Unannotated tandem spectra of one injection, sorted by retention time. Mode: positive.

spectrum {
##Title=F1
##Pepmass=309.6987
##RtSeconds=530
|Ion m/z|relative abundance [%]|
|:-:|:-:|
|119.0863|10|
|161.1289|10|
|230.1462|20|
|239.1541|53|
|248.1570|29|
|295.6943|14|
|298.1903|100|
|298.6936|58|
|299.1964|16|
|307.1956|40|
}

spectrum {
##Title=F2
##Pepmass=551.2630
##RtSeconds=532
|Ion m/z|relative abundance [%]|
|:-:|:-:|
|131.0701|10|
|247.2381|3|
|267.0645|4|
|339.2812|4|
|449.2352|4|
|451.2365|3|
|495.2803|5|
|523.2702|14|
|524.2656|5|
|551.2629|100|
}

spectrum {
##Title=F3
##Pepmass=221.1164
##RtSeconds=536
|Ion m/z|relative abundance [%]|
|:-:|:-:|
|117.0707|17|
|121.0969|11|
|139.0081|15|
|157.0683|26|
|163.0399|15|
|176.0176|13|
|181.0854|12|
|190.0070|14|
|193.1033|11|
|221.1181|100|
}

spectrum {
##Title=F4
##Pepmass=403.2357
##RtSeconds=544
|Ion m/z|relative abundance [%]|
|:-:|:-:|
|174.0886|21|
|187.0951|9|
|188.1048|34|
|202.1212|10|
|228.1358|27|
|347.1724|10|
|373.1892|26|
|388.2153|14|
|401.2691|9|
|403.2346|100|
}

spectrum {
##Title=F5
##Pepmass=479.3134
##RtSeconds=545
|Ion m/z|relative abundance [%]|
|:-:|:-:|
|283.1762|7|
|287.2086|6|
|308.3286|24|
|309.3395|8|
|326.9516|6|
|395.2527|11|
|404.2314|6|
|465.3990|6|
|477.3305|10|
|479.3132|100|
}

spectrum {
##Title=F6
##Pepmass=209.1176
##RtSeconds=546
|Ion m/z|relative abundance [%]|
|:-:|:-:|
|105.0666|17|
|107.0813|9|
|109.1030|10|
|125.9881|9|
|130.9992|20|
|149.0742|18|
|167.0189|17|
|172.0927|12|
|172.2174|9|
|209.1170|100|
}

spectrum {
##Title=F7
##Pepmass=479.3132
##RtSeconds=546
|Ion m/z|relative abundance [%]|
|:-:|:-:|
|137.1227|5|
|147.1105|9|
|260.1531|5|
|283.1826|6|
|308.3303|8|
|309.3226|7|
|326.3464|5|
|412.3262|6|
|477.3463|11|
|479.3095|100|
}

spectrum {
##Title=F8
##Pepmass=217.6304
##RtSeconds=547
|Ion m/z|relative abundance [%]|
|:-:|:-:|
|81.0693|14|
|95.0825|9|
|100.9882|8|
|131.0006|50|
|149.0099|53|
|167.0182|20|
|197.1170|100|
|206.0880|8|
|206.1229|66|
|215.1222|8|
}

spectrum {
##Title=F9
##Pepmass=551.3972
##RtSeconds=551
|Ion m/z|relative abundance [%]|
|:-:|:-:|
|131.0004|14|
|197.1174|14|
|206.1231|15|
|313.2714|11|
|337.2026|45|
|338.2026|13|
|374.2563|100|
|374.7593|48|
|376.2513|10|
|551.4003|13|
}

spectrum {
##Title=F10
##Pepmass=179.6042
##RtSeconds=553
|Ion m/z|relative abundance [%]|
|:-:|:-:|
|91.0566|9|
|109.0967|10|
|119.0883|13|
|121.0999|8|
|155.9713|17|
|159.0736|10|
|159.0939|16|
|165.0793|10|
|168.0957|100|
|177.1011|35|
}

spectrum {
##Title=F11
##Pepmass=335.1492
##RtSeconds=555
|Ion m/z|relative abundance [%]|
|:-:|:-:|
|142.9777|18|
|169.0130|27|
|174.9894|22|
|176.9842|18|
|189.0053|53|
|225.0416|45|
|229.0537|22|
|333.1506|70|
|333.2754|18|
|335.1487|100|
}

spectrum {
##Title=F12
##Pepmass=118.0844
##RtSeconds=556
|Ion m/z|relative abundance [%]|
|:-:|:-:|
|75.0544|5|
|93.9376|2|
|94.9426|11|
|112.8704|3|
|113.0119|3|
|113.0850|3|
|118.0847|100|
}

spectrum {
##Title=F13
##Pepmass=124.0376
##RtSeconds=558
|Ion m/z|relative abundance [%]|
|:-:|:-:|
|107.0614|6|
|114.9641|7|
|115.9595|7|
|124.0367|100|
}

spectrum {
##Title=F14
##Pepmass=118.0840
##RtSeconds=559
|Ion m/z|relative abundance [%]|
|:-:|:-:|
|76.9342|6|
|118.0859|100|
}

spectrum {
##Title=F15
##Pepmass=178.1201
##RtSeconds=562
|Ion m/z|relative abundance [%]|
|:-:|:-:|
|119.0496|11|
|140.9985|14|
|178.1208|100|
}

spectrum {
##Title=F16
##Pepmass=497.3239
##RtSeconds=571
|Ion m/z|relative abundance [%]|
|:-:|:-:|
|98.9830|28|
|155.0095|100|
|173.0195|16|
|229.0439|76|
|249.2614|9|
|423.2862|12|
|453.3279|8|
|478.3575|10|
|495.3280|7|
|497.3251|58|
}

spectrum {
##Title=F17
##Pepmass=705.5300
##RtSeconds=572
|Ion m/z|relative abundance [%]|
|:-:|:-:|
|184.0708|100|
|185.0745|19|
|279.2323|72|
|295.2274|17|
|297.2402|35|
|315.2487|55|
|355.2619|85|
|356.2645|21|
|357.2803|18|
|703.5737|69|
}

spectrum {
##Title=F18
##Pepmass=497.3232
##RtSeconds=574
|Ion m/z|relative abundance [%]|
|:-:|:-:|
|98.9844|17|
|155.0081|100|
|173.0182|14|
|229.0441|49|
|322.3449|30|
|423.2859|15|
|494.3604|31|
|495.3365|14|
|495.3621|19|
|497.3247|69|
}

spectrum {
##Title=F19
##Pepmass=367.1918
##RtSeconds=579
|Ion m/z|relative abundance [%]|
|:-:|:-:|
|105.0600|8|
|111.0810|11|
|140.9973|9|
|153.0205|12|
|162.1295|9|
|169.0486|10|
|209.1116|9|
|330.0280|11|
|334.2845|10|
|367.1960|100|
}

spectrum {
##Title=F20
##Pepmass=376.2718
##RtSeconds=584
|Ion m/z|relative abundance [%]|
|:-:|:-:|
|95.0841|16|
|112.0275|18|
|131.0005|10|
|244.1411|8|
|265.2462|10|
|321.2086|13|
|339.2153|30|
|339.2933|8|
|357.2336|9|
|376.2729|100|
}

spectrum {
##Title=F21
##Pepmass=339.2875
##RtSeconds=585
|Ion m/z|relative abundance [%]|
|:-:|:-:|
|107.0820|12|
|121.0992|11|
|149.1238|14|
|149.1360|12|
|171.0633|10|
|205.0547|9|
|246.0596|10|
|292.2641|21|
|337.1539|9|
|339.2895|100|
}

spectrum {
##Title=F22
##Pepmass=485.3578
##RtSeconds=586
|Ion m/z|relative abundance [%]|
|:-:|:-:|
|321.2770|13|
|352.0763|6|
|359.1782|5|
|383.8409|6|
|385.2174|5|
|443.1171|6|
|482.3606|12|
|483.2986|6|
|483.3530|13|
|485.3548|100|
}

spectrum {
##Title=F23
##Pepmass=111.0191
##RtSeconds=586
|Ion m/z|relative abundance [%]|
|:-:|:-:|
|77.9966|12|
|88.0032|40|
|91.0078|12|
|97.0087|100|
|99.0132|17|
|100.0145|53|
|106.0115|28|
|107.0118|11|
|109.0175|20|
|109.0353|16|
}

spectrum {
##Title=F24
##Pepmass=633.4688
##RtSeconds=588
|Ion m/z|relative abundance [%]|
|:-:|:-:|
|162.9048|5|
|201.0942|5|
|337.2337|8|
|350.2228|6|
|355.2014|6|
|565.2930|5|
|593.2886|5|
|631.4603|17|
|631.6182|5|
|633.4667|100|
}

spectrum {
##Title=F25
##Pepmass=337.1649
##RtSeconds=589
|Ion m/z|relative abundance [%]|
|:-:|:-:|
|140.9821|23|
|153.0207|32|
|159.0108|25|
|167.0145|22|
|174.9906|30|
|176.9897|35|
|189.0066|26|
|198.9957|56|
|335.1502|19|
|337.1624|100|
}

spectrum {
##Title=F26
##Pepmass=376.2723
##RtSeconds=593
|Ion m/z|relative abundance [%]|
|:-:|:-:|
|121.0608|22|
|219.0992|8|
|241.1551|10|
|275.0961|9|
|331.2006|8|
|339.2193|36|
|357.2279|9|
|374.2400|11|
|374.2892|9|
|376.2715|100|
}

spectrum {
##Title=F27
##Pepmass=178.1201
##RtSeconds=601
|Ion m/z|relative abundance [%]|
|:-:|:-:|
|115.9497|7|
|119.0429|10|
|135.9235|17|
|137.9252|16|
|155.9755|10|
|178.1200|100|
}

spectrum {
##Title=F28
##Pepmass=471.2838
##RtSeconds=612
|Ion m/z|relative abundance [%]|
|:-:|:-:|
|144.1169|10|
|174.9001|9|
|184.8842|9|
|232.0592|9|
|237.1468|10|
|364.3091|9|
|435.2545|12|
|446.3458|10|
|451.3394|12|
|471.2849|100|
}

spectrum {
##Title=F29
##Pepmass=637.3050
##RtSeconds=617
|Ion m/z|relative abundance [%]|
|:-:|:-:|
|337.0221|29|
|337.2345|15|
|393.0840|22|
|525.1756|24|
|526.1898|13|
|581.2374|39|
|582.2553|24|
|635.4102|13|
|635.4840|53|
|637.3039|100|
}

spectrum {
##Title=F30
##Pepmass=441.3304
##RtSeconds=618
|Ion m/z|relative abundance [%]|
|:-:|:-:|
|121.0988|17|
|165.0927|24|
|189.0146|14|
|267.2941|12|
|305.2815|19|
|396.2216|21|
|416.1943|19|
|423.3353|20|
|427.3642|13|
|441.3351|100|
}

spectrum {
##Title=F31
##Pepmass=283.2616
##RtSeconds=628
|Ion m/z|relative abundance [%]|
|:-:|:-:|
|97.0635|58|
|143.1111|100|
|149.1300|92|
|177.1591|83|
|181.1554|67|
|243.8747|88|
|248.2500|62|
|254.1708|63|
|261.8784|90|
|279.8765|63|
}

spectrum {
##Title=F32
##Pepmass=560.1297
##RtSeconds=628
|Ion m/z|relative abundance [%]|
|:-:|:-:|
|225.0517|10|
|226.0403|10|
|228.0309|9|
|299.0553|10|
|357.0683|15|
|358.0728|12|
|374.0909|13|
|375.0856|9|
|557.3940|9|
|560.1301|100|
}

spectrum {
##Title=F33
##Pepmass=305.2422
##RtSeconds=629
|Ion m/z|relative abundance [%]|
|:-:|:-:|
|141.9536|10|
|184.8797|7|
|200.8941|8|
|212.2323|6|
|260.1552|8|
|275.1447|8|
|288.0664|13|
|303.0421|4|
|303.3047|6|
|305.2453|100|
}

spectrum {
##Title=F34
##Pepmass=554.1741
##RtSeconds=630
|Ion m/z|relative abundance [%]|
|:-:|:-:|
|223.0591|45|
|225.0413|31|
|227.0378|18|
|266.9975|21|
|281.0502|19|
|285.0033|21|
|299.0563|30|
|355.0682|38|
|371.1016|100|
|372.0952|20|
}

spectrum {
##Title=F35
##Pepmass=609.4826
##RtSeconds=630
|Ion m/z|relative abundance [%]|
|:-:|:-:|
|184.0723|4|
|327.2247|100|
|328.1931|2|
|328.2267|19|
|447.7118|2|
|460.2329|2|
|595.4434|2|
|606.4464|7|
|607.2873|12|
|607.4456|3|
}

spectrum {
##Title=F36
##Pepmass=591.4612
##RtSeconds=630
|Ion m/z|relative abundance [%]|
|:-:|:-:|
|261.2137|21|
|279.2324|39|
|296.2234|19|
|297.2349|24|
|319.2241|51|
|534.2578|30|
|588.4294|24|
|589.3682|29|
|589.4399|86|
|591.4609|100|
}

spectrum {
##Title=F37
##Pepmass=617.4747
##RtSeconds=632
|Ion m/z|relative abundance [%]|
|:-:|:-:|
|140.0621|7|
|319.2202|29|
|320.2244|11|
|321.2354|21|
|336.1724|12|
|479.4672|5|
|614.4449|31|
|615.3646|8|
|615.4449|17|
|617.4780|100|
}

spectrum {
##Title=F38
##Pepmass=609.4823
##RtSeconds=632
|Ion m/z|relative abundance [%]|
|:-:|:-:|
|184.0729|8|
|185.0768|3|
|325.2216|3|
|327.2241|100|
|328.2277|13|
|329.2262|3|
|606.4542|6|
|607.2614|5|
|607.4022|4|
|607.4487|6|
}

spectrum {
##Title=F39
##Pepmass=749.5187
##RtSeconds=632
|Ion m/z|relative abundance [%]|
|:-:|:-:|
|184.0725|10|
|337.2289|7|
|338.2323|3|
|339.2878|4|
|391.2757|9|
|392.2771|2|
|435.2694|14|
|746.6530|2|
|747.5105|2|
|749.5176|100|
}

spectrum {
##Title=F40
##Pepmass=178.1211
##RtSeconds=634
|Ion m/z|relative abundance [%]|
|:-:|:-:|
|91.0546|17|
|119.0472|15|
|135.9257|12|
|137.9613|7|
|139.0052|9|
|149.0075|7|
|153.9315|6|
|154.9535|7|
|157.9969|15|
|178.1185|100|
}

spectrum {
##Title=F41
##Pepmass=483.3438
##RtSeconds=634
|Ion m/z|relative abundance [%]|
|:-:|:-:|
|158.0217|5|
|191.1089|5|
|267.0697|5|
|280.1557|5|
|289.9293|5|
|290.9754|5|
|423.0847|6|
|481.2879|6|
|481.3515|14|
|483.3418|100|
}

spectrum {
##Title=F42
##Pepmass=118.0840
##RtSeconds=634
|Ion m/z|relative abundance [%]|
|:-:|:-:|
|85.9490|18|
|93.9426|5|
|118.0845|100|
}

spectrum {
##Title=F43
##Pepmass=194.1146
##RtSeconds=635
|Ion m/z|relative abundance [%]|
|:-:|:-:|
|135.0421|25|
|135.9206|6|
|148.1129|6|
|166.9894|7|
|170.9593|6|
|172.9735|5|
|181.9736|4|
|194.1161|100|
}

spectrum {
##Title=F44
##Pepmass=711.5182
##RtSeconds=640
|Ion m/z|relative abundance [%]|
|:-:|:-:|
|136.0659|4|
|184.0701|5|
|186.0792|4|
|308.2965|3|
|337.2327|10|
|356.2870|4|
|690.5167|5|
|709.2247|4|
|709.5034|21|
|711.5167|100|
}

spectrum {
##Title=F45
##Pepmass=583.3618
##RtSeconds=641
|Ion m/z|relative abundance [%]|
|:-:|:-:|
|145.0843|98|
|146.0865|13|
|159.1001|13|
|195.1207|11|
|341.2135|11|
|341.3001|100|
|342.3112|10|
|397.3626|10|
|547.3389|52|
|581.4465|11|
}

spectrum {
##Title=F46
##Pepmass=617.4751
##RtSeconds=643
|Ion m/z|relative abundance [%]|
|:-:|:-:|
|204.0878|4|
|319.2220|19|
|320.2246|7|
|321.2383|18|
|322.2441|4|
|368.2613|2|
|559.4586|2|
|614.4434|3|
|615.4654|4|
|617.4754|100|
}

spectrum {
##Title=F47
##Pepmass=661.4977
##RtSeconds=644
|Ion m/z|relative abundance [%]|
|:-:|:-:|
|269.8725|12|
|337.2258|41|
|347.2481|14|
|355.2615|22|
|356.2687|21|
|495.2769|11|
|520.4778|13|
|628.5140|13|
|659.4789|35|
|661.5020|100|
}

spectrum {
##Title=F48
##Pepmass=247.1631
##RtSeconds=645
|Ion m/z|relative abundance [%]|
|:-:|:-:|
|80.9468|8|
|124.0860|100|
|128.9446|15|
|156.9563|8|
|175.0232|9|
|200.1176|9|
|213.1452|11|
|221.1537|14|
|222.1465|11|
|222.9276|8|
}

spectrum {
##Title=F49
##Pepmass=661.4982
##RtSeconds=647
|Ion m/z|relative abundance [%]|
|:-:|:-:|
|201.1295|6|
|317.1865|5|
|337.2315|66|
|338.2347|15|
|348.2587|8|
|373.2675|5|
|435.3129|5|
|658.4617|6|
|659.4914|6|
|661.5005|100|
}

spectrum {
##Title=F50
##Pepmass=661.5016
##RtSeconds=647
|Ion m/z|relative abundance [%]|
|:-:|:-:|
|253.2114|2|
|337.2322|40|
|338.2368|8|
|347.2531|11|
|355.2612|2|
|373.2697|2|
|658.4194|2|
|658.4974|3|
|659.4731|4|
|661.4999|100|
}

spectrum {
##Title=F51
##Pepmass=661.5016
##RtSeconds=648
|Ion m/z|relative abundance [%]|
|:-:|:-:|
|337.1802|1|
|337.2328|45|
|338.2352|8|
|339.2349|1|
|347.2537|10|
|348.2568|2|
|355.2617|2|
|373.2795|1|
|658.5571|1|
|661.5001|100|
}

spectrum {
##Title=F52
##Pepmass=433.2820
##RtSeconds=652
|Ion m/z|relative abundance [%]|
|:-:|:-:|
|151.0756|38|
|152.0761|20|
|188.1025|17|
|203.1106|14|
|216.1345|21|
|231.1443|21|
|337.1963|10|
|375.1978|17|
|415.3525|13|
|433.2873|100|
}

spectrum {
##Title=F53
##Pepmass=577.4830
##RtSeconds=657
|Ion m/z|relative abundance [%]|
|:-:|:-:|
|81.0715|5|
|95.0835|11|
|121.1013|7|
|135.1153|8|
|144.0636|9|
|161.1289|7|
|194.7951|6|
|204.0879|9|
|279.2265|6|
|577.4833|100|
}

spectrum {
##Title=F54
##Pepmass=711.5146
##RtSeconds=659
|Ion m/z|relative abundance [%]|
|:-:|:-:|
|184.0716|7|
|313.2707|7|
|337.2226|5|
|338.2363|4|
|551.3301|5|
|607.3879|4|
|664.4724|4|
|708.4964|8|
|709.5034|11|
|711.5141|100|
}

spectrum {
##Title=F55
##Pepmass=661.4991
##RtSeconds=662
|Ion m/z|relative abundance [%]|
|:-:|:-:|
|126.0621|3|
|184.0731|4|
|337.2327|9|
|522.4969|11|
|523.4882|7|
|524.5065|10|
|551.3331|4|
|658.6099|4|
|659.4665|4|
|661.5015|100|
}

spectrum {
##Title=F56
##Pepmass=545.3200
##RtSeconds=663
|Ion m/z|relative abundance [%]|
|:-:|:-:|
|169.9885|3|
|256.9017|3|
|257.0745|3|
|350.8790|3|
|359.1599|3|
|524.3550|5|
|528.7861|3|
|542.3712|5|
|543.3800|10|
|545.3215|100|
}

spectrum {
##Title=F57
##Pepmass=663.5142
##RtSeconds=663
|Ion m/z|relative abundance [%]|
|:-:|:-:|
|337.2321|12|
|339.2875|7|
|373.1414|5|
|495.2640|6|
|522.4820|15|
|523.4870|11|
|524.5003|10|
|525.5087|8|
|661.4976|25|
|663.5168|100|
}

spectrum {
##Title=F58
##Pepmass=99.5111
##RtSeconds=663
|Ion m/z|relative abundance [%]|
|:-:|:-:|
|78.9960|35|
|91.6832|30|
|97.0096|86|
|99.5116|100|
}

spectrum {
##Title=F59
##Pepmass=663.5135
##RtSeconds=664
|Ion m/z|relative abundance [%]|
|:-:|:-:|
|255.1364|8|
|337.2309|20|
|522.4868|22|
|523.5060|8|
|524.5005|27|
|525.5084|12|
|607.4094|7|
|660.4949|8|
|661.4991|43|
|663.5121|100|
}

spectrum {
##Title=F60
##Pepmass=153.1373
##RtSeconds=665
|Ion m/z|relative abundance [%]|
|:-:|:-:|
|125.0658|100|
|135.0851|42|
|150.9297|58|
}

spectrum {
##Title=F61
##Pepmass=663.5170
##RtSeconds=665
|Ion m/z|relative abundance [%]|
|:-:|:-:|
|184.0820|19|
|327.0779|20|
|495.2697|41|
|522.4847|25|
|523.4946|16|
|524.4957|29|
|660.4631|16|
|661.3827|23|
|661.4995|62|
|663.5178|100|
}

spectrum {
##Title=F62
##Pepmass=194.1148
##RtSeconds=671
|Ion m/z|relative abundance [%]|
|:-:|:-:|
|134.0661|17|
|135.0332|26|
|139.9849|8|
|151.0864|22|
|154.9307|9|
|194.1164|100|
}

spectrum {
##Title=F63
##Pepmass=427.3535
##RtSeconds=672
|Ion m/z|relative abundance [%]|
|:-:|:-:|
|86.0967|5|
|97.0645|7|
|123.0792|7|
|127.0136|6|
|135.1160|6|
|177.1615|6|
|207.1372|8|
|409.2909|5|
|425.2877|8|
|427.3528|100|
}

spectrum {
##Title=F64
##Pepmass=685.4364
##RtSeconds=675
|Ion m/z|relative abundance [%]|
|:-:|:-:|
|137.1057|7|
|199.1552|6|
|279.2346|7|
|349.0052|8|
|351.2364|7|
|365.3050|6|
|411.3145|6|
|608.3966|6|
|683.6461|6|
|685.4355|100|
}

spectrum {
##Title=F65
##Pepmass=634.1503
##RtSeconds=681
|Ion m/z|relative abundance [%]|
|:-:|:-:|
|225.0434|12|
|301.0603|12|
|355.0706|11|
|356.0652|11|
|357.0638|17|
|358.0666|15|
|372.0966|14|
|373.0959|33|
|448.1193|13|
|634.1510|100|
}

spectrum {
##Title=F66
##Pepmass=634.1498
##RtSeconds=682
|Ion m/z|relative abundance [%]|
|:-:|:-:|
|223.0614|13|
|226.0431|10|
|227.0386|10|
|282.0536|8|
|299.0601|12|
|301.0483|12|
|358.0633|16|
|374.0988|12|
|375.0935|10|
|634.1498|100|
}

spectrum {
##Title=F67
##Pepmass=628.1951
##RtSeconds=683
|Ion m/z|relative abundance [%]|
|:-:|:-:|
|223.0598|39|
|225.0415|22|
|285.0098|20|
|299.0606|16|
|355.0682|52|
|356.0666|16|
|371.0986|100|
|372.0977|27|
|373.0943|18|
|445.1186|28|
}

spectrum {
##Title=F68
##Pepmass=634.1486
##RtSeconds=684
|Ion m/z|relative abundance [%]|
|:-:|:-:|
|149.0159|34|
|191.0094|35|
|252.0513|35|
|302.0520|41|
|356.0713|34|
|374.0947|34|
|494.4904|100|
|538.5197|64|
|631.4300|60|
|632.4614|65|
}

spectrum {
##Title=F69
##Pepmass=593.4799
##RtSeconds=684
|Ion m/z|relative abundance [%]|
|:-:|:-:|
|164.9890|5|
|180.9207|4|
|231.0402|5|
|309.1273|4|
|445.1651|6|
|590.3570|7|
|590.4540|11|
|591.3950|6|
|591.4628|8|
|593.4719|100|
}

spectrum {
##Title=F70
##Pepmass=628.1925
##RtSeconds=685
|Ion m/z|relative abundance [%]|
|:-:|:-:|
|223.0596|92|
|225.0403|51|
|281.0514|48|
|285.0050|35|
|299.0600|29|
|355.0668|100|
|371.0938|70|
|372.1038|40|
|373.0933|56|
|445.1082|36|
}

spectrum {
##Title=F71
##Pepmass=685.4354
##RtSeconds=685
|Ion m/z|relative abundance [%]|
|:-:|:-:|
|158.1107|3|
|198.1382|3|
|242.8701|3|
|291.1977|3|
|355.2644|4|
|380.2526|3|
|389.2703|3|
|683.3987|3|
|683.4594|4|
|685.4374|100|
}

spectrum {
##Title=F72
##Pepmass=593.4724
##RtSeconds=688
|Ion m/z|relative abundance [%]|
|:-:|:-:|
|145.0844|8|
|145.1044|4|
|184.0709|10|
|247.2433|4|
|293.8538|5|
|321.2341|13|
|380.2232|5|
|590.3944|8|
|591.4659|6|
|593.4745|100|
}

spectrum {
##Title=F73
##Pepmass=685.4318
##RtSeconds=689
|Ion m/z|relative abundance [%]|
|:-:|:-:|
|147.1162|3|
|155.0069|3|
|159.1187|3|
|235.1490|3|
|496.2317|3|
|496.2692|3|
|642.6393|3|
|682.5486|6|
|683.4918|4|
|685.4370|100|
}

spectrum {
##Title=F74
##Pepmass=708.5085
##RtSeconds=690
|Ion m/z|relative abundance [%]|
|:-:|:-:|
|184.0701|50|
|383.1388|25|
|439.2011|45|
|495.2614|61|
|496.2690|38|
|551.3254|57|
|607.3907|82|
|663.4562|66|
|664.4453|34|
|708.5116|100|
}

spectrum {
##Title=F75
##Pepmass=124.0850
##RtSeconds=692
|Ion m/z|relative abundance [%]|
|:-:|:-:|
|83.0596|3|
|101.9457|1|
|108.0646|3|
|115.9642|4|
|124.0848|100|
}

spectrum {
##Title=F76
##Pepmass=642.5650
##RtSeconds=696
|Ion m/z|relative abundance [%]|
|:-:|:-:|
|132.0834|14|
|139.1088|17|
|184.8845|17|
|299.2576|100|
|597.5122|30|
|598.5062|17|
|639.4675|23|
|640.4178|34|
|640.9139|23|
|642.5680|83|
}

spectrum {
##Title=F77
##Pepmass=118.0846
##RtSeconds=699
|Ion m/z|relative abundance [%]|
|:-:|:-:|
|76.9343|7|
|94.9393|3|
|118.0843|100|
}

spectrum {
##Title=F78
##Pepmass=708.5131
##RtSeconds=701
|Ion m/z|relative abundance [%]|
|:-:|:-:|
|439.2042|48|
|495.2660|87|
|496.2673|34|
|551.3261|59|
|552.3367|25|
|607.3928|61|
|608.3934|31|
|663.4506|71|
|664.4627|42|
|708.5095|100|
}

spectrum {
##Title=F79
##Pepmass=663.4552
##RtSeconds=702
|Ion m/z|relative abundance [%]|
|:-:|:-:|
|383.1428|26|
|384.1405|15|
|439.2039|36|
|440.2041|24|
|495.2670|72|
|496.2695|17|
|551.3287|59|
|552.3318|26|
|607.3912|37|
|663.4560|100|
}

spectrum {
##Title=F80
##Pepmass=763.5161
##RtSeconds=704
|Ion m/z|relative abundance [%]|
|:-:|:-:|
|86.0940|6|
|101.0694|100|
|102.0701|9|
|124.9996|5|
|184.0705|69|
|313.2704|5|
|760.5829|11|
|760.6417|5|
|761.5878|20|
|763.5188|6|
}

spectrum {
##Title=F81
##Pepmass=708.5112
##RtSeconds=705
|Ion m/z|relative abundance [%]|
|:-:|:-:|
|439.2009|38|
|495.2637|66|
|496.2724|15|
|551.3259|50|
|552.3326|22|
|607.3905|58|
|608.3922|16|
|663.4528|80|
|664.4590|45|
|708.5120|100|
}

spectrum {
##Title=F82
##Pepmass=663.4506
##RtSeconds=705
|Ion m/z|relative abundance [%]|
|:-:|:-:|
|327.0736|9|
|383.1389|25|
|439.1978|41|
|495.2661|49|
|496.2651|27|
|551.3243|78|
|552.3276|30|
|607.3918|44|
|608.3876|11|
|663.4564|100|
}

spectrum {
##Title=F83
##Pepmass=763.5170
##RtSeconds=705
|Ion m/z|relative abundance [%]|
|:-:|:-:|
|101.0701|100|
|184.0708|48|
|185.0729|4|
|187.0727|4|
|233.1304|4|
|759.5830|5|
|760.5699|8|
|760.6033|10|
|761.5803|11|
|763.5209|8|
}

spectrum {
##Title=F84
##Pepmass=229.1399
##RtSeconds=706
|Ion m/z|relative abundance [%]|
|:-:|:-:|
|118.9638|10|
|131.0561|13|
|142.8138|12|
|145.0744|9|
|172.1298|9|
|184.8842|12|
|187.9797|21|
|190.9021|12|
|215.0305|9|
|229.1378|100|
}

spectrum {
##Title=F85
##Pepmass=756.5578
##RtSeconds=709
|Ion m/z|relative abundance [%]|
|:-:|:-:|
|124.9957|6|
|184.0697|100|
|185.0718|9|
|194.9983|7|
|277.1279|3|
|324.2979|3|
|496.3422|2|
|502.3289|2|
|594.4904|2|
|756.5600|97|
}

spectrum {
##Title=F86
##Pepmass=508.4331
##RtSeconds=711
|Ion m/z|relative abundance [%]|
|:-:|:-:|
|127.0782|9|
|139.0736|8|
|177.0888|7|
|347.3322|8|
|417.3707|7|
|445.3613|11|
|446.3742|7|
|463.3724|100|
|464.3758|37|
|505.3720|7|
}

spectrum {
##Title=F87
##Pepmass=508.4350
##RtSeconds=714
|Ion m/z|relative abundance [%]|
|:-:|:-:|
|127.0767|7|
|139.0714|18|
|151.0728|9|
|318.1462|7|
|417.3753|7|
|445.3652|15|
|446.3698|14|
|463.3784|100|
|464.3806|25|
|465.3758|13|
}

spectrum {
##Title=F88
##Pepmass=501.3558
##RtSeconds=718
|Ion m/z|relative abundance [%]|
|:-:|:-:|
|97.0259|7|
|103.0508|7|
|150.0261|7|
|247.0601|8|
|375.3317|7|
|424.7018|8|
|468.3455|8|
|499.2713|8|
|499.3116|8|
|501.3515|100|
}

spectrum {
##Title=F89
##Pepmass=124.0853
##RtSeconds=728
|Ion m/z|relative abundance [%]|
|:-:|:-:|
|115.9648|2|
|124.0847|100|
}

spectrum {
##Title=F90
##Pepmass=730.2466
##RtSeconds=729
|Ion m/z|relative abundance [%]|
|:-:|:-:|
|184.0717|30|
|339.2914|19|
|355.0677|10|
|685.4323|14|
|685.8807|8|
|686.4307|15|
|727.4730|100|
|727.9749|51|
|728.4853|18|
|730.2426|34|
}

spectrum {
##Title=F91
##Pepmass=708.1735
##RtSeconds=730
|Ion m/z|relative abundance [%]|
|:-:|:-:|
|313.2686|33|
|352.7980|15|
|373.0923|28|
|663.4503|22|
|689.5174|21|
|704.8320|27|
|706.1475|100|
|706.4846|88|
|706.6071|21|
|708.1724|72|
}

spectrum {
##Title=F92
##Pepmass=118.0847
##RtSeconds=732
|Ion m/z|relative abundance [%]|
|:-:|:-:|
|94.9448|5|
|118.0840|100|
}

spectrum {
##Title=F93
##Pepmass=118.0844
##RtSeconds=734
|Ion m/z|relative abundance [%]|
|:-:|:-:|
|76.9324|7|
|103.9381|8|
|118.0859|100|
}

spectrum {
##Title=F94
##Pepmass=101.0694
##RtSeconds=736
|Ion m/z|relative abundance [%]|
|:-:|:-:|
|78.9940|2|
|97.5113|7|
|98.0071|4|
|101.0686|100|
}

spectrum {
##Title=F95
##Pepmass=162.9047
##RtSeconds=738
|Ion m/z|relative abundance [%]|
|:-:|:-:|
|82.0647|6|
|117.9781|15|
|143.9577|9|
|145.9549|9|
|147.0998|17|
|148.0867|6|
|162.9063|100|
}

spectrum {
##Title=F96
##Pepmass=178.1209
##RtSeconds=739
|Ion m/z|relative abundance [%]|
|:-:|:-:|
|74.9600|10|
|91.0529|7|
|119.0479|8|
|124.0976|17|
|135.9229|9|
|137.9236|12|
|178.1187|100|
}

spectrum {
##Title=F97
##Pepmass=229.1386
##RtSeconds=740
|Ion m/z|relative abundance [%]|
|:-:|:-:|
|141.9794|18|
|147.0965|7|
|163.9630|29|
|181.9876|12|
|184.8872|5|
|185.8868|8|
|190.0982|9|
|211.0697|10|
|211.1227|7|
|229.1398|100|
}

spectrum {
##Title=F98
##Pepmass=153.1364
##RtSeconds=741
|Ion m/z|relative abundance [%]|
|:-:|:-:|
|124.0878|11|
|135.0919|8|
|139.0052|11|
|153.1358|100|
}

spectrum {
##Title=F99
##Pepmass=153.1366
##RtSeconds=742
|Ion m/z|relative abundance [%]|
|:-:|:-:|
|110.0691|5|
|117.9612|9|
|133.9274|4|
|153.1356|100|
}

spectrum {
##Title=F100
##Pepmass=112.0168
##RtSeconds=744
|Ion m/z|relative abundance [%]|
|:-:|:-:|
|78.9977|24|
|88.0038|48|
|89.0009|37|
|97.0089|100|
|98.0078|30|
|100.0117|41|
|106.0127|44|
|107.0070|14|
|108.9970|15|
|109.0149|43|
}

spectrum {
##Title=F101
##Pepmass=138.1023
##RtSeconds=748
|Ion m/z|relative abundance [%]|
|:-:|:-:|
|80.9430|9|
|95.0745|8|
|109.0701|7|
|138.1018|100|
}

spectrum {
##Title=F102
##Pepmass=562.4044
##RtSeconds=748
|Ion m/z|relative abundance [%]|
|:-:|:-:|
|251.0466|62|
|363.1658|89|
|364.1781|27|
|419.2383|55|
|475.2880|100|
|476.2951|27|
|517.3500|79|
|559.3768|43|
|559.5123|41|
|560.3801|31|
}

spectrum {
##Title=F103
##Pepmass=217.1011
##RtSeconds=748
|Ion m/z|relative abundance [%]|
|:-:|:-:|
|80.9462|14|
|82.9443|10|
|90.9756|15|
|118.0830|10|
|133.9412|9|
|135.9268|10|
|161.9555|8|
|192.9706|9|
|193.9642|9|
|217.1031|100|
}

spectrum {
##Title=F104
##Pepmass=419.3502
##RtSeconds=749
|Ion m/z|relative abundance [%]|
|:-:|:-:|
|125.0569|5|
|141.0550|4|
|153.0522|100|
|154.0554|5|
|155.0592|2|
|226.9563|3|
|250.0242|3|
|337.2165|3|
|397.9071|2|
|419.3529|62|
}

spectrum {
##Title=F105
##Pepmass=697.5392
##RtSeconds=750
|Ion m/z|relative abundance [%]|
|:-:|:-:|
|109.1045|6|
|115.0751|5|
|117.0842|6|
|206.1532|7|
|377.7686|6|
|389.2472|7|
|583.9396|7|
|695.4805|5|
|695.5270|13|
|697.5386|100|
}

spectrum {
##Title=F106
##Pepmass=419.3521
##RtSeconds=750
|Ion m/z|relative abundance [%]|
|:-:|:-:|
|153.0532|100|
|155.9597|7|
|203.0886|6|
|225.0827|6|
|243.8505|6|
|243.8790|7|
|253.9789|6|
|356.7050|7|
|357.2728|6|
|419.3528|80|
}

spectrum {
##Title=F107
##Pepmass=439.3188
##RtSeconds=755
|Ion m/z|relative abundance [%]|
|:-:|:-:|
|87.0985|8|
|135.1164|8|
|158.9922|8|
|173.0195|68|
|175.0284|10|
|200.9510|8|
|292.0716|8|
|347.9957|8|
|437.2563|10|
|439.3169|100|
}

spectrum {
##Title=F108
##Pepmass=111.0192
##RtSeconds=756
|Ion m/z|relative abundance [%]|
|:-:|:-:|
|83.9968|18|
|88.0026|62|
|89.0019|37|
|97.0081|100|
|98.0054|31|
|100.0098|23|
|101.0081|21|
|106.0099|45|
|111.0195|15|
}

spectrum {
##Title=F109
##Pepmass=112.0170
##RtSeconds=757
|Ion m/z|relative abundance [%]|
|:-:|:-:|
|88.0025|72|
|89.0023|51|
|93.9988|23|
|97.0095|71|
|98.0024|29|
|100.0129|100|
|101.0081|18|
|106.0144|32|
|107.0094|18|
|109.0189|53|
}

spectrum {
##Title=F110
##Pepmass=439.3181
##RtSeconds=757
|Ion m/z|relative abundance [%]|
|:-:|:-:|
|122.1012|8|
|162.9076|11|
|164.9936|10|
|167.1040|11|
|173.0165|49|
|176.0667|10|
|184.8878|21|
|407.2561|10|
|436.2658|11|
|439.3187|100|
}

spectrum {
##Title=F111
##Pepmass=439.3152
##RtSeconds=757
|Ion m/z|relative abundance [%]|
|:-:|:-:|
|164.9688|10|
|173.0177|42|
|184.8848|12|
|193.1670|10|
|233.1632|11|
|259.1975|9|
|321.1653|9|
|385.3031|15|
|437.2079|8|
|439.3176|100|
}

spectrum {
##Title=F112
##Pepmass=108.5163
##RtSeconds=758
|Ion m/z|relative abundance [%]|
|:-:|:-:|
|108.5178|100|
}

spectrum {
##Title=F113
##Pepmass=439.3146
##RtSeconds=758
|Ion m/z|relative abundance [%]|
|:-:|:-:|
|95.0811|9|
|97.0995|9|
|173.0210|17|
|184.8878|11|
|245.1489|12|
|252.1388|11|
|343.2400|10|
|382.9774|11|
|436.9883|11|
|439.3204|100|
}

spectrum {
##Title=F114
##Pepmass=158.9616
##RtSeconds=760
|Ion m/z|relative abundance [%]|
|:-:|:-:|
|90.9760|100|
|125.8361|5|
|142.1199|11|
|144.0505|8|
|157.0842|5|
|158.9631|12|
}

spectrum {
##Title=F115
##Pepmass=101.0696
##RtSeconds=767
|Ion m/z|relative abundance [%]|
|:-:|:-:|
|88.9969|4|
|98.0065|4|
|101.0688|100|
}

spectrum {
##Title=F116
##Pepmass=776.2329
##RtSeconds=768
|Ion m/z|relative abundance [%]|
|:-:|:-:|
|223.0611|27|
|225.0414|34|
|285.0065|23|
|299.0587|54|
|355.0672|76|
|356.0663|24|
|371.0994|100|
|372.1022|24|
|445.1156|39|
|446.1219|23|
}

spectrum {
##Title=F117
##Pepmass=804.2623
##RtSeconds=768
|Ion m/z|relative abundance [%]|
|:-:|:-:|
|226.0491|11|
|284.7047|13|
|313.7289|10|
|467.1012|14|
|571.4255|10|
|683.0189|10|
|685.4791|10|
|761.8915|11|
|800.1576|10|
|804.2698|100|
}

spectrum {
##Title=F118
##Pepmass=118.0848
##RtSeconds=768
|Ion m/z|relative abundance [%]|
|:-:|:-:|
|93.9593|6|
|118.0841|100|
}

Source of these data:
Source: Mus musculus
Instrument: maXis
Preparation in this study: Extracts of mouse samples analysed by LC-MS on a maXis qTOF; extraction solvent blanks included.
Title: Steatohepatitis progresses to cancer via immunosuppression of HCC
